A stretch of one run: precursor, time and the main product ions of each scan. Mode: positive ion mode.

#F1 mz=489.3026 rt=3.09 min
strong (>30%): 152.073 180.073 489.304
medium (5-30%): 70.014 86.049 141.030 163.009 209.103 390.227 486.172 486.208 486.253 487.191 487.252
weak (<5%): 83.002 110.029 120.042 125.031 136.039 137.023 138.092 150.057 153.076 161.028 181.076 181.103 183.122 189.026 195.060 204.076 211.120 227.115 231.124 344.222 345.221 470.181

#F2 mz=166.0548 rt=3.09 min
strong (>30%): 133.016 148.041 166.055
medium (5-30%): 104.007 105.015 109.011 110.017 120.042 122.021 123.006 124.037 149.045 151.030 152.060
weak (<5%): 80.001 81.009 91.009 94.023 107.029 108.003 109.034 120.005 121.037 123.029 123.053 134.019 137.034 140.038 147.033 149.072 151.052

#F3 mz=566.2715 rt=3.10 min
strong (>30%): 110.030 155.059 156.044 159.059 564.215 564.270 566.265
medium (5-30%): 86.050 120.041 136.040 157.044 180.075 181.141 183.119 187.058 192.078 195.059 197.102 198.097 211.119 225.138 226.097 227.086 234.082 237.102 244.107 296.134 325.119 342.143 348.140 451.251 520.267 521.269 563.241 563.274 564.333

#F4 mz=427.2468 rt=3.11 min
strong (>30%): 86.050 197.102
medium (5-30%): 83.997 87.053 98.053 120.040 151.041 154.090 156.068 157.101 166.062 183.121 185.101 190.061 195.061 198.103 203.114 216.098 225.098 235.120 267.128 268.133 281.131 313.142 424.168 424.202 425.164 425.200
weak (<5%): 121.049 168.072 170.087 214.047 266.120 282.136 314.141 410.189

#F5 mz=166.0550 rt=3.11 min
strong (>30%): 109.010 133.016 148.042 166.055
medium (5-30%): 104.007 105.014 110.018 122.020 122.044 123.005 124.038 147.034 149.045 151.030 152.061
weak (<5%): 64.985 80.001 91.008 93.011 93.983 94.018 95.999 103.011 107.030 108.001 108.025 120.041 121.035 125.042 130.027 134.021 137.034 140.035 146.026 164.041 164.075

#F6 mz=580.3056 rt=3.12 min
strong (>30%): 183.084 197.102 225.100 228.111 407.220 452.245
medium (5-30%): 86.049 110.030 120.041 155.084 159.060 163.008 170.062 184.086 192.074 195.058 198.105 211.083 226.102 227.090 231.086 281.135 296.181 312.139 339.152 340.138 357.166 408.224 453.249 536.273 563.281 564.278 577.271 577.318 578.234 578.315

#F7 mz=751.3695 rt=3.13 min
strong (>30%): 261.104 263.119 326.157 383.219 489.230 748.322 748.380 749.333 751.370
medium (5-30%): 70.014 80.986 86.050 98.053 120.042 136.040 156.046 163.008 166.056 169.103 177.026 197.102 209.068 211.121 229.135 233.106 258.089 343.153 360.179 361.180 367.221 392.171 396.172 452.245 461.236 490.231 588.304

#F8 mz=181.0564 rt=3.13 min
strong (>30%): 138.043 139.002 139.050 181.057
medium (5-30%): 83.002 91.009 94.021 95.016 96.985 108.028 109.033 111.003 111.049 112.004 118.026 120.043 121.039 122.020 122.046 123.005 123.032 134.024 135.055 136.063 137.035 141.022 146.027 147.032 150.059 154.032 155.039 162.057 164.040 168.039 169.020 179.090

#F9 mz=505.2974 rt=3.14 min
strong (>30%): 152.073 180.073 505.298
medium (5-30%): 70.014 141.031 153.077 155.049 181.076 183.121 209.103 211.119 240.150 328.210 406.224
weak (<5%): 80.986 83.002 86.050 96.000 120.041 170.087 181.104 197.102 216.100 231.093 231.149 249.139 268.146 285.175 293.169 322.161 360.217 395.179 407.228 410.256 502.203 503.211

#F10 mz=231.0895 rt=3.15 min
strong (>30%): 121.037 215.057 216.062 231.086
medium (5-30%): 108.004 144.044 148.041 158.062 159.055 160.042 161.030 162.022 167.054 171.050 172.049 174.037 174.062 186.063 187.067 188.048 188.075 189.062 190.034 198.044 199.062 201.031 213.075 214.057 217.067 229.111
weak (<5%): 91.009 146.027 152.029 158.032 173.035 200.065

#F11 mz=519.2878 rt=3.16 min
strong (>30%): 110.030 120.041 227.091 276.118
medium (5-30%): 83.997 86.050 101.028 121.046 136.039 148.040 152.074 156.044 163.008 165.071 180.073 181.073 195.061 197.102 202.060 209.080 230.116 231.092 233.142 235.120 261.104 262.105 277.120 278.130 279.152 303.116 389.176 407.222 516.162 516.210 517.205 517.246

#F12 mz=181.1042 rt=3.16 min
strong (>30%): 138.043 139.050
medium (5-30%): 95.016 109.035 110.042 111.050 125.032 137.034 181.105
weak (<5%): 80.003 94.020 111.003 117.029 120.042 121.037 122.020 122.045 123.017 124.026 135.055 139.001 140.054 141.023 162.059 166.079

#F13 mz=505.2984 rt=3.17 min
strong (>30%): 152.074 180.073 505.299
medium (5-30%): 70.014 141.030 183.121 209.103 406.226
weak (<5%): 80.986 83.002 86.050 96.000 120.041 125.033 153.077 155.048 170.087 181.076 181.104 210.108 211.119 216.099 231.147 241.134 247.122 293.170 328.209 360.217 361.221 394.225 395.181 407.228 502.204 503.197 503.237 503.280

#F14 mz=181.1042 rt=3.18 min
strong (>30%): 138.043 139.051
medium (5-30%): 80.985 93.024 94.021 95.016 97.031 107.014 109.036 110.042 111.049 120.043 121.036 122.022 122.042 123.029 124.030 125.034 134.058 136.063 137.037 139.003 139.028 140.034 141.022 162.058 163.061 163.089 164.072 179.094 181.105
weak (<5%): 110.018 118.025 120.991 140.054 144.048

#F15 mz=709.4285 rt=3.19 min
strong (>30%): 183.120 184.080 211.119 310.199 707.292 707.366 709.430
medium (5-30%): 70.015 86.049 110.030 120.042 136.038 159.059 163.008 210.062 212.123 241.109 269.106 309.139 340.182 343.186 366.159 367.222 368.181 387.221 409.163 414.157 453.274 493.272 499.285 550.335 551.341 578.328 579.332 706.292 706.350

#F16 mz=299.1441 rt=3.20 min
strong (>30%): 86.050 116.031 140.107 156.071 297.111 297.147
medium (5-30%): 70.014 99.996 108.002 120.042 140.035 156.033 160.044 174.062 188.041 198.064 202.062 212.044 214.065 225.075 226.064 227.069 228.043 238.067 240.081 241.083 252.082 254.061 254.099 255.093 256.079 270.092 280.081 282.101 283.091 284.076

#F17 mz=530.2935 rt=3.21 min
strong (>30%): 127.049 155.049 229.132
medium (5-30%): 70.013 110.030 120.041 156.047 163.007 177.024 214.082 230.135 245.110 246.098 284.123 302.134 527.215 528.223
weak (<5%): 86.050 98.052 128.067 136.039 173.061 183.119 217.107 218.093 231.090 244.111 247.122 248.106 270.096 274.138 285.121 376.217 399.193 511.196 527.281

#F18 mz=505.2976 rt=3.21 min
strong (>30%): 152.073 180.073 505.298
medium (5-30%): 70.014 80.985 83.002 86.049 120.041 141.030 147.009 153.077 163.008 183.120 195.061 209.105 211.119 345.159 395.182 406.226 407.228 502.188 502.220 503.193 503.238
weak (<5%): 110.029 137.026 149.074 181.074 184.068 207.089 214.085 246.096 247.124 258.093 328.209 362.160

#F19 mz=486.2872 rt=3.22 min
strong (>30%): 84.034 86.050 128.106 152.072 180.073 227.118 242.129 243.114 484.197 484.228
medium (5-30%): 70.013 83.998 96.000 98.053 110.030 120.042 131.012 131.080 132.063 136.039 140.035 156.045 163.007 183.121 195.060 197.101 198.086 229.135 230.116 231.127 253.133 261.103 324.107 326.134 483.182 483.228

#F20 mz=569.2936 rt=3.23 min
strong (>30%): 152.074 216.099 567.236 569.295
medium (5-30%): 70.014 80.985 86.049 110.029 120.042 136.040 156.042 159.061 163.008 168.070 170.087 178.057 180.073 183.121 195.060 211.119 231.097 232.078 233.106 259.089 260.113 261.102 263.119 313.164 328.210 341.161 360.181 456.209 458.226 566.201 566.248 567.279

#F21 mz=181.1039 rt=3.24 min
strong (>30%): 137.035 138.042 139.051 152.060
medium (5-30%): 109.034 111.051 123.016 151.054 153.066 181.104
weak (<5%): 72.030 95.017 98.931 105.028 110.046 111.015 115.012 119.023 120.040 122.023 122.042 124.022 125.032 134.023 136.040 140.054 144.047 150.018 162.059 164.038 165.070 166.077

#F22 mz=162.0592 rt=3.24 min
strong (>30%): 120.041 162.059
medium (5-30%): 93.025 106.022 118.022 119.033 133.014 133.039 134.023 134.057 160.045
weak (<5%): 80.001 91.010 92.004 93.002 95.006 104.008 105.028 107.033 111.990 117.021 120.003 121.046 123.003 130.025 132.031 132.047 135.020 142.025 144.045 145.040 146.023 147.033 147.055 148.038 159.029

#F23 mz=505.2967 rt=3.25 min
strong (>30%): 152.074 180.074 505.299
medium (5-30%): 70.014 86.050 98.052 120.042 127.001 136.039 141.030 153.076 163.006 181.076 183.119 184.070 205.045 209.103 211.120 267.113 285.166 395.181 406.224 502.221 503.214 503.275
weak (<5%): 83.001 110.027 166.064 189.027 195.062 243.113 246.147 247.125 247.159 396.173 502.296

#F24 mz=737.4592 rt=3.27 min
strong (>30%): 98.053 211.155 239.154 338.232 737.459
medium (5-30%): 99.056 181.141 212.159 237.138 240.156 245.092 310.234 339.230 379.151 395.257 396.261 578.365 606.362 607.361 734.301 734.357 735.318 735.390 735.451
weak (<5%): 86.050 110.029 120.041 156.045 163.007 184.080 193.142 211.120 227.088 244.108 253.111 294.129

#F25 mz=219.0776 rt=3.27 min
strong (>30%): 131.047 137.033 146.025 147.046 148.043 158.044 159.049 160.044 161.028 162.033 162.059 172.046 174.061 175.046 176.043 176.073 200.046 204.053 219.079
medium (5-30%): 115.014 117.028 130.034 132.046 133.017 140.033 149.042 157.032 161.051 173.037 173.072 177.052 189.027 190.060 201.073 202.061 203.036

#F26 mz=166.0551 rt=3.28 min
strong (>30%): 133.015 148.042
medium (5-30%): 82.017 91.009 93.011 95.004 103.011 104.008 105.003 105.014 107.028 109.012 117.017 119.044 120.041 121.037 122.022 123.006 123.051 124.040 124.985 130.026 133.040 134.019 137.033 146.027 147.034 149.048 164.079 166.058
weak (<5%): 106.022 108.023 112.000 120.006 134.047 149.075

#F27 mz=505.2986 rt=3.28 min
strong (>30%): 152.073 180.072 505.299
medium (5-30%): 70.014 80.986 86.049 98.052 120.042 136.039 137.024 141.031 151.042 153.077 161.029 163.008 181.078 183.119 189.027 195.062 203.046 209.103 211.119 214.082 231.149 233.142 249.139 256.071 262.089 293.169 328.210 392.209 395.181 406.225 502.194 503.220 503.280

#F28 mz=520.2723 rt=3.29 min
strong (>30%): 120.041
medium (5-30%): 70.015 80.986 86.050 110.030 121.045 136.038 150.056 152.073 156.070 163.006 163.092 165.070 166.059 180.073 194.090 195.059 197.102 209.104 233.107 239.119 242.128 243.114 246.091 260.117 261.103 273.103 276.114 278.136 390.189 408.207 420.241 517.202 518.208 518.257 518.326

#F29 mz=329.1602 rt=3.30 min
strong (>30%): 137.024 329.163
medium (5-30%): 80.985 123.006 136.039 138.053 140.036 147.010 149.028 150.057 161.027 168.073 174.063 178.055 187.054 190.055 200.068 202.061 207.089 211.084 213.065 216.076 233.075 237.102 240.082 255.088 268.075 282.095 284.108 285.103 293.139 310.095 310.128 312.109 327.125 327.160

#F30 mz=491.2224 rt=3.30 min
strong (>30%): 147.010 213.067 293.137 311.148 329.161
medium (5-30%): 80.986 86.049 120.042 148.014 152.073 161.029 173.031 187.047 199.047 201.064 211.048 219.126 221.104 251.087 265.105 265.142 294.141 312.153 330.165 331.173 488.175 488.209 489.204 489.300
weak (<5%): 195.058 214.069 241.103 253.100 267.119 275.123 313.163

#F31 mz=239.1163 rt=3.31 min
strong (>30%): 125.032
medium (5-30%): 91.009 94.020 97.032 98.931 105.027 108.001 110.007 116.946 123.047 124.025 126.015 126.037 134.059 137.034 139.049 148.042 151.052 152.062 162.061 165.106 167.086 191.084 192.083 193.107 195.123 197.057 210.064 212.048 222.062 224.044 237.118 239.114
weak (<5%): 132.042 196.051 225.056

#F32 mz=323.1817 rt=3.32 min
strong (>30%): 114.014 182.089
medium (5-30%): 80.986 86.050 96.000 120.041 126.016 138.091 139.046 140.036 140.069 148.042 150.023 162.059 164.037 165.031 165.072 179.088 187.071 188.076 190.058 193.106 202.061 207.087 215.054 216.077 268.077 278.098 281.125 294.164 306.099 308.110 321.114 321.164 321.205 323.180

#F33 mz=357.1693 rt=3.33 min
strong (>30%): 96.000 120.041 146.025 357.169
medium (5-30%): 86.049 103.011 121.045 131.011 147.029 149.026 163.007 164.041 166.056 192.039 207.089 216.113 311.161 355.156 355.189
weak (<5%): 97.003 97.022 128.010 137.023 162.062 174.064 176.045 180.107 190.060 241.078 267.092 283.093 296.111 298.090 338.128 340.145 355.115

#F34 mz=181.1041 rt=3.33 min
strong (>30%): 111.014
medium (5-30%): 83.012 112.018 123.016 125.033 137.035 138.043 139.050 151.053 152.061 181.105
weak (<5%): 81.022 91.010 93.013 95.007 97.031 98.932 105.028 109.033 110.011 115.014 120.040 121.038 122.047 123.053 124.024 133.040 135.056 136.041 137.070 141.020 153.066 153.106 162.059 165.060 166.079

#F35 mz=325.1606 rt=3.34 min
strong (>30%): 96.000 114.014 138.091 182.089 308.110 323.130
medium (5-30%): 86.049 95.004 122.020 139.094 150.021 160.045 163.009 172.047 174.060 178.054 186.063 187.069 188.041 189.044 228.076 242.097 252.083 254.102 267.099 268.079 280.081 280.115 281.112 282.096 295.161 296.112 309.118 310.093 323.093 323.164

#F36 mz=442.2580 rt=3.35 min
strong (>30%): 86.050 156.069 163.007 184.068 195.063 440.167 440.241
medium (5-30%): 80.986 83.997 101.029 110.030 116.030 120.041 136.041 137.023 150.021 151.040 158.086 164.039 180.070 181.066 188.044 190.054 197.102 201.096 261.101 270.055 288.111 312.140 380.144 383.134 394.176 423.193 424.164 426.184 439.185

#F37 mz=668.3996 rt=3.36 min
strong (>30%): 86.050 312.105 397.199 425.196 538.286
medium (5-30%): 199.155 227.153 284.107 313.105 398.204 426.199 510.288 539.289 665.314 666.243 666.320
weak (<5%): 87.054 110.029 120.041 131.081 156.045 157.101 163.008 185.101 197.100 241.061 244.180 347.149 360.178 380.173 399.205 427.205 540.290 651.374

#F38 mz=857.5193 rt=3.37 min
strong (>30%): 857.519
weak (<5%): 86.049 110.030 120.040 156.043 163.007 184.079 223.083 229.130 235.093 245.098 318.128 354.161 360.182 362.148 368.140 414.173 452.245 476.212 514.257 543.241 585.331 599.285 613.334 697.414 698.422 726.421 727.426 744.431 745.426 839.517 854.338 854.416 855.338 855.358 855.447

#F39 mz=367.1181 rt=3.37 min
strong (>30%): 163.008
medium (5-30%): 80.986 116.992 120.041 135.008 137.023 144.046 144.993 146.025 164.011 179.087 188.043 191.042 338.195 365.148 367.123
weak (<5%): 122.058 150.021 150.057 160.042 164.075 187.068 189.050 190.060 194.089 206.056 207.088 221.103 223.120 240.045 268.080 282.097 349.149 350.127 352.139 365.104

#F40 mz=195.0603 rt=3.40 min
strong (>30%): 138.030 195.061
medium (5-30%): 110.030 123.004 139.033
weak (<5%): 83.012 108.997

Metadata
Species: Pseudomonas fluorescens
MS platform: impact HD
Time: day 0
Material: ground coffee culture extract
Extract: 50% methanol in water
Dataset: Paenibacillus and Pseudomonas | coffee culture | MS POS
